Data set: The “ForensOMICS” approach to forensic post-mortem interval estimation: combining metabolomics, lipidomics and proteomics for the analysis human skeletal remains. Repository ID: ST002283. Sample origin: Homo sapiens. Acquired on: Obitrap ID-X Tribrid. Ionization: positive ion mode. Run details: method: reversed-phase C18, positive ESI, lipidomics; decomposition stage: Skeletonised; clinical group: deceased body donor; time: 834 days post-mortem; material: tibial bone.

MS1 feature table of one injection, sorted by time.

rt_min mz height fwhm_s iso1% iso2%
2.82 535.422 6.4e6 5 31 7
2.82 835.586 5.1e6 5 91 -
2.82 513.388 5.1e6 7 - -
2.82 548.394 3.7e6 6 90 -
2.82 563.403 3.7e6 6 5 -
2.82 580.480 3.5e6 4 42 12
2.82 467.437 3.0e6 4 36 4
2.82 964.714 2.8e6 6 58 20
2.82 438.369 1.6e6 4 30 -
2.82 563.738 1.6e6 6 - -
2.82 578.464 1.4e6 5 37 -
2.82 758.505 1.4e6 5 37 12
2.82 533.407 1.3e6 5 41 -
2.82 452.395 1.3e6 7 23 -
2.83 813.573 7.7e6 7 81 -
2.83 491.375 3.7e6 6 57 -
2.83 483.428 1.4e6 4 29 -
2.84 481.452 3.8e6 6 38 8
2.84 534.388 1.6e6 7 - -
2.88 769.547 1.4e7 6 83 -
2.88 791.560 9.5e6 7 92 -
2.88 533.718 3.2e6 6 94 -
2.88 920.687 3.0e6 6 65 16
2.88 469.361 2.2e6 5 53 -
2.88 430.390 1.6e6 4 26 -
2.88 496.421 1.5e6 7 27 -
2.88 424.364 1.4e6 12 - -
2.88 493.452 1.3e6 6 36 -
2.88 510.437 1.2e6 6 26 -
2.88 507.468 1.2e6 5 - -
2.88 423.359 1.1e6 6 - -
2.89 519.043 2.5e6 5 76 -
2.93 747.534 1.6e7 7 82 -
2.93 876.661 2.8e6 6 59 -
2.93 433.452 1.2e6 5 38 -
2.96 725.521 1.7e7 6 83 -
2.96 832.636 2.9e6 5 39 -
2.97 703.508 1.8e7 6 35 -
2.97 705.012 2.1e6 6 - -
2.97 563.453 1.3e6 5 36 -
2.99 447.468 1.6e6 6 29 -
3.00 704.010 1.3e7 6 - -
3.00 788.609 1.9e6 6 47 -
3.01 681.495 1.8e7 6 74 -
3.01 728.495 1.6e6 6 40 -
3.05 659.482 1.6e7 7 73 -
3.05 367.333 4.7e6 5 23 3
3.09 744.584 1.6e6 7 - -
3.10 381.348 1.1e6 5 28 -
3.11 637.469 1.8e7 8 70 -
3.11 756.489 1.1e6 6 51 16
3.14 615.455 1.7e7 6 - -
3.14 700.557 1.7e6 6 41 -
3.14 616.960 1.3e6 6 - -
3.17 615.957 1.1e7 6 48 -
3.18 593.442 1.7e7 6 67 -
3.18 1168.850 7.2e6 2 63 26
3.18 469.322 3.3e6 6 32 5
3.18 600.471 2.8e6 5 42 6
3.18 702.537 2.1e6 21 33 12
3.18 656.531 1.4e6 6 47 -
3.18 790.588 1.2e6 6 - -
3.24 475.333 1.4e6 7 43 11
3.25 571.429 1.4e7 6 57 -
3.25 1124.824 4.4e6 5 65 23
3.25 1008.653 4.3e6 5 68 24
3.25 963.595 4.0e6 5 59 23
3.25 985.577 3.7e6 5 65 20
3.25 543.468 1.7e6 4 42 7
3.26 1080.798 3.7e6 5 62 22
3.27 1034.669 1.4e6 5 75 29
3.28 549.416 1.0e7 6 64 -
3.28 651.506 1.5e6 6 44 12
3.29 696.564 2.6e6 6 43 16
3.33 485.317 2.4e6 6 35 -
3.34 487.333 2.6e6 14 36 6
3.34 528.406 1.9e6 6 - -
3.34 532.389 1.2e6 6 42 -
3.35 1036.772 4.2e6 5 57 20
3.38 505.391 8.1e6 5 52 -
3.38 527.403 8.0e6 6 62 -
3.38 368.317 5.8e6 5 25 3
3.38 722.580 3.3e6 4 51 13
3.38 570.458 3.2e6 5 - -
3.38 379.312 2.9e6 4 29 -
3.38 582.546 2.5e6 5 45 12
3.38 556.442 2.2e6 5 - -
3.38 495.468 2.0e6 5 41 -
3.38 568.479 1.3e6 4 28 -
3.38 677.522 1.1e6 5 44 13
3.39 992.745 6.1e6 3 57 19
3.39 509.483 3.2e6 5 38 10
3.39 963.595 1.2e6 6 66 -
3.42 710.579 2.6e6 6 45 12
3.42 1008.653 1.4e6 5 67 22
3.45 483.377 2.9e6 7 57 -
3.46 948.719 3.6e6 7 48 17
3.51 904.693 6.2e6 5 50 15
3.51 736.595 3.4e6 5 40 12
3.51 516.395 1.3e6 5 39 -
3.51 447.338 1.2e6 4 - -
3.62 860.666 3.6e6 6 54 13
3.62 475.499 1.3e6 4 38 -
3.63 816.641 3.1e6 7 48 12
3.72 436.343 1.3e6 4 28 -
3.73 962.671 2.2e6 4 59 20
3.74 934.640 4.7e6 2 63 21
3.74 772.615 4.6e6 4 43 12
3.74 939.595 1.7e6 4 61 21
3.74 533.505 1.3e6 5 33 -
3.74 391.285 1.3e6 4 29 -
3.75 777.572 1.2e6 5 64 -
3.79 772.557 4.0e6 6 42 13
3.79 1013.627 1.2e6 5 56 14
3.80 673.488 4.8e6 2 37 10
3.80 440.327 3.1e6 2 21 29
3.80 777.512 3.0e6 5 43 -
3.80 999.593 2.7e6 3 54 20
3.80 728.589 2.2e6 6 41 11
3.80 1025.609 2.0e6 3 52 23
3.80 487.361 2.0e6 5 31 -
3.80 443.335 1.9e6 5 25 -
3.80 531.387 1.8e6 6 - -
3.80 371.317 1.5e6 5 19 -
3.80 701.519 1.5e6 3 - -
3.80 575.413 1.4e6 5 - -
3.80 473.346 1.3e6 5 - -
3.80 429.319 1.3e6 5 28 -
3.80 399.309 1.3e6 5 24 -
3.80 733.546 1.3e6 2 59 -
3.80 618.483 1.3e6 2 - -
3.80 619.439 1.3e6 6 - -
3.80 393.299 1.2e6 2 - -
3.86 687.504 1.6e6 2 - -
3.90 455.372 1.6e6 2 27 -
3.90 443.335 1.6e6 3 - -
3.90 537.345 1.4e6 2 18 -
3.90 665.522 1.3e6 5 39 -
3.90 433.389 1.2e6 6 26 -
3.91 497.354 1.7e6 5 33 -
3.91 710.579 1.3e6 5 44 14
3.92 684.562 2.8e6 5 41 9
3.92 689.521 1.4e6 3 33 -
3.92 531.387 1.2e6 3 - -
3.93 736.595 1.4e6 5 50 13
3.95 1013.608 1.3e7 7 63 23
3.95 991.626 1.3e7 6 67 23
3.95 1036.684 1.0e7 7 74 25
3.95 515.364 1.3e6 7 - -
3.98 1017.641 2.7e6 6 - -
4.01 1018.645 1.9e6 6 35 -
4.02 368.426 6.4e6 4 30 3
4.02 1039.624 3.0e6 6 67 22
4.02 1062.699 2.3e6 7 71 28
4.02 534.371 1.3e6 3 46 -
4.03 679.537 3.2e6 7 43 9
4.03 696.563 2.1e6 7 38 -
4.03 640.536 2.0e6 5 38 -
4.03 508.457 1.8e6 7 35 -
4.06 724.594 5.2e6 8 46 10
4.10 469.322 1.3e6 5 37 -
4.13 750.610 1.2e7 6 42 11
4.13 722.579 4.5e6 7 41 -
4.13 705.553 3.5e6 7 39 8
4.13 407.343 2.5e6 4 27 -
4.13 504.361 1.9e6 4 - -
4.13 596.510 1.8e6 6 32 -
4.13 602.489 1.5e6 6 46 -
4.20 566.499 1.3e6 8 39 -
4.21 1005.642 1.1e6 6 83 23
4.22 991.627 3.5e6 6 67 24
4.24 710.579 4.2e6 6 - -
4.24 1036.684 3.7e6 6 68 23
4.24 1013.608 1.8e6 7 74 26
4.24 1050.700 1.1e6 6 68 22
4.25 693.553 4.9e6 6 45 9
4.30 764.626 2.2e7 5 48 16
4.30 738.610 1.7e7 6 45 11
4.30 736.595 7.9e6 6 47 -
4.30 719.568 4.9e6 6 53 12
4.30 711.583 2.2e6 6 24 -
4.30 552.484 1.9e6 4 35 -
4.30 741.550 1.6e6 4 52 11
4.30 835.585 1.3e6 4 93 -
4.30 715.535 1.2e6 6 - -
4.42 508.457 1.4e6 4 37 -
4.56 550.348 3.8e6 4 35 6
4.56 578.478 1.9e6 7 47 9
4.63 368.353 2.0e6 5 23 -
4.80 639.481 1.9e6 5 39 -
4.90 738.610 2.1e6 5 50 15
4.90 736.595 1.3e6 6 - -
4.92 764.626 3.0e6 5 54 15
5.12 752.626 6.1e6 6 49 14
5.12 707.569 2.0e6 6 47 15
5.12 724.595 1.9e6 6 39 -
5.16 778.642 1.0e7 9 51 13
5.16 750.611 4.3e6 10 44 -
5.16 733.584 2.5e6 10 45 13
5.29 675.544 5.3e6 7 40 8
5.29 979.716 1.6e6 6 58 23
5.32 644.495 1.8e6 23 - -
5.32 1033.673 1.5e6 5 69 37
5.32 688.521 1.4e6 7 30 -
5.41 792.657 1.8e7 7 50 12
5.41 766.641 7.5e6 6 43 13
5.41 738.611 2.6e6 6 46 12
5.41 721.584 2.3e6 6 54 13
5.41 764.626 9.2e6 7 46 -
5.41 701.560 5.1e6 6 39 11
5.41 747.600 4.5e6 8 54 14
5.47 604.505 3.0e7 6 40 9
5.47 562.483 3.4e6 7 38 10
5.47 586.494 2.2e6 7 41 -
5.58 431.353 2.0e6 4 30 -
5.68 523.520 1.4e6 7 40 10
5.70 393.316 8.2e6 6 32 5
5.70 531.408 4.7e6 5 33 5
5.70 576.466 4.4e6 5 37 7
5.81 688.491 1.8e6 6 - -
5.81 814.604 1.7e6 6 55 14
5.86 689.559 4.0e6 5 38 11
5.93 708.541 1.7e6 6 45 -
6.00 806.673 1.3e6 4 48 17
6.00 538.520 1.1e6 4 38 -
6.06 792.657 5.3e6 6 49 12
6.06 719.570 2.6e6 7 46 -
6.06 764.626 2.0e6 6 47 -
6.06 747.600 1.2e6 6 55 11
6.11 637.469 4.9e6 26 65 -
6.11 593.442 3.5e6 16 - -
6.11 748.036 3.4e6 16 47 -
6.11 769.547 3.1e6 16 - -
6.11 792.062 2.1e6 14 22 -
6.11 623.955 1.8e6 20 - -
6.11 689.994 1.7e6 16 - -
6.11 688.521 1.7e6 11 - -
6.11 704.511 1.7e6 15 - -
6.11 766.641 1.6e6 5 37 11
6.11 835.586 1.4e6 9 - -
6.11 513.388 1.4e6 5 16 -
6.11 466.411 1.1e6 5 36 -
6.12 858.101 1.1e6 8 53 -
6.18 611.515 1.2e6 5 34 -
6.20 546.489 6.6e6 7 40 8
6.25 588.510 9.0e7 7 41 8
6.25 628.588 6.5e6 5 40 10
6.25 583.530 3.8e6 6 44 10
6.25 626.572 1.2e6 5 62 -
6.29 806.673 1.3e7 9 54 14
6.29 778.642 7.4e6 8 45 -
6.29 780.655 2.8e6 8 52 -
6.30 761.615 3.8e6 9 57 13
6.37 754.619 1.0e7 4 51 16
6.37 731.543 4.0e6 5 - -
6.37 732.547 3.1e6 5 31 -
6.37 726.588 2.9e6 4 41 -
6.37 709.561 2.5e6 4 43 18
6.37 584.475 1.4e6 6 40 -
6.43 725.558 5.7e6 5 42 7
6.44 703.575 1.1e8 5 44 11
6.48 571.484 2.3e6 5 32 8
6.49 747.534 4.9e6 59 - -
6.49 681.996 4.5e6 71 - -
6.49 659.984 3.9e6 158 49 -
6.49 571.429 3.6e6 92 25 -
6.49 791.560 3.3e6 9 41 7
6.49 645.466 3.1e6 90 - -
6.49 711.505 2.6e6 98 81 -
6.49 755.531 2.3e6 9 - -
6.49 813.574 2.3e6 9 103 -
6.49 527.403 2.1e6 113 60 -
6.49 644.495 2.0e6 15 - -
6.49 726.524 1.9e6 15 17 -
6.49 770.550 1.8e6 12 10 -
6.49 836.087 1.7e6 11 - -
6.49 848.719 1.6e6 6 - -
6.49 777.544 1.4e6 15 - -
6.49 616.459 1.4e6 58 - -
6.49 948.719 1.3e6 6 - -
6.50 820.688 3.4e7 6 55 16
6.50 792.657 1.8e7 6 46 -
6.50 775.631 8.6e6 6 54 15
6.50 593.944 2.8e6 65 - -
6.50 797.613 2.8e6 5 49 10
6.50 549.416 2.4e6 119 - -
6.50 601.440 2.3e6 158 69 -
6.54 794.669 5.1e6 6 40 10
6.54 729.591 3.6e6 6 43 8
6.54 749.615 1.4e6 4 46 13
6.54 992.745 1.2e6 9 - -
6.54 1124.824 1.1e6 3 - -
6.55 1194.817 1.0e7 6 79 38
6.55 766.642 1.8e6 5 56 13
6.63 624.520 1.6e6 5 44 10
6.69 566.478 1.5e6 6 38 -
6.69 385.347 1.2e6 6 26 -
6.74 596.609 1.3e6 7 50 16
6.75 551.551 3.4e6 6 37 -
6.75 537.536 1.7e6 6 35 -
6.77 510.488 4.1e6 6 34 8
6.77 492.478 2.9e6 7 37 8
6.80 705.591 1.1e7 5 44 11
6.80 690.505 2.1e6 5 47 -
6.80 532.470 1.5e6 7 28 -
6.82 615.455 4.3e6 174 72 -
6.82 631.496 3.4e6 5 45 10
6.82 571.931 2.0e6 152 - -
6.82 557.413 1.8e6 135 - -
6.82 652.449 1.7e6 5 38 8
6.82 586.439 1.6e6 5 35 -
6.82 505.390 1.5e6 97 - -
6.82 579.928 1.4e6 47 12 -
6.87 558.486 1.6e6 6 37 -
6.88 536.504 5.4e6 6 40 8
6.88 518.493 2.9e6 6 37 9
6.94 717.591 5.4e6 5 46 13
6.94 733.518 2.2e6 103 - -
6.94 579.426 1.9e6 117 - -
6.94 549.918 1.5e6 118 - -
6.95 536.166 2.8e6 6 51 31
7.08 422.385 1.3e6 9 - -
7.08 466.411 1.2e6 7 29 -
7.10 857.599 1.3e6 10 - -
7.10 588.502 3.2e6 6 40 10
7.10 702.536 2.7e6 39 - -
7.10 790.588 1.6e6 41 36 -
7.10 756.033 1.5e6 35 - -
7.11 740.604 3.3e6 5 48 12
7.11 712.573 2.7e6 5 40 11
7.11 610.481 1.9e6 5 46 -
7.11 644.619 1.6e6 6 51 -
7.11 469.498 1.5e6 5 34 -
7.11 717.526 1.4e6 5 45 -
7.14 621.543 3.3e6 4 45 -
7.15 658.599 1.5e6 5 45 -
7.15 706.527 1.3e6 6 44 -
7.16 736.609 1.2e6 5 - -
7.19 569.454 1.1e6 6 - -
7.20 660.614 1.3e6 5 44 -
7.25 662.501 6.3e6 7 49 -
7.26 546.486 1.2e6 6 34 -
7.28 524.504 3.7e6 5 37 8
7.28 506.494 2.5e6 5 35 9
7.31 554.514 1.5e6 5 35 -
7.31 536.504 1.4e6 5 35 -
7.31 834.704 1.3e6 5 40 19
7.38 522.598 1.2e6 5 47 15
7.39 538.520 2.6e6 5 38 7
7.43 731.606 2.0e7 5 47 12
7.43 760.584 3.2e6 6 44 13
7.43 788.608 1.8e6 8 - -
7.47 786.601 1.0e7 7 51 -
7.49 848.719 1.8e6 5 62 17
7.52 623.453 2.7e6 173 - -
7.52 734.020 2.2e6 25 - -
7.52 659.513 1.4e6 29 - -
7.52 822.703 1.2e6 6 57 -
7.53 757.622 1.8e6 6 50 15
7.56 563.467 2.8e6 5 36 9
7.57 608.525 6.1e6 5 40 9
7.69 758.569 1.4e6 6 41 -
7.70 624.640 1.8e6 5 46 9
7.71 579.582 4.2e6 5 39 11
7.72 565.567 1.8e6 5 37 8
7.72 638.608 1.2e6 4 32 -
7.73 538.519 6.2e7 5 37 8
7.73 520.509 4.1e7 4 40 8
7.73 1098.012 4.0e6 4 85 36
7.73 1076.031 3.5e6 4 68 30
7.73 583.577 2.2e6 5 35 13
7.74 560.501 9.6e6 6 45 9
7.75 610.184 3.6e6 4 57 42
7.76 566.478 3.3e6 5 47 12
7.76 733.622 2.4e6 5 45 11
7.77 594.509 8.7e6 5 41 10
7.80 786.601 1.2e6 5 46 -
7.84 546.525 1.6e6 5 48 12
7.85 564.535 3.6e6 5 44 -
7.89 707.493 1.8e6 9 - -
7.89 751.553 1.3e6 9 65 -
7.92 663.454 2.5e8 5 46 11
7.92 680.480 1.9e8 5 48 11
7.92 708.511 1.4e8 9 50 12
7.92 736.543 4.9e6 9 53 12
7.92 722.527 1.9e6 9 49 -
7.92 773.538 1.2e6 10 - -
7.93 685.435 9.8e6 8 51 12
7.94 706.496 1.3e6 5 - -
8.01 774.600 2.6e6 5 39 -
8.01 800.616 3.2e6 5 46 13
8.01 662.587 1.5e6 6 55 13
8.01 535.401 1.4e6 162 - -
8.02 746.563 3.8e6 8 30 7
8.03 740.604 7.8e6 5 46 14
8.03 745.559 4.7e6 6 - -
8.03 641.572 1.5e6 5 41 15
8.04 768.635 1.3e7 4 49 14
8.04 686.629 5.9e6 4 47 10
8.04 540.535 4.2e6 6 40 7
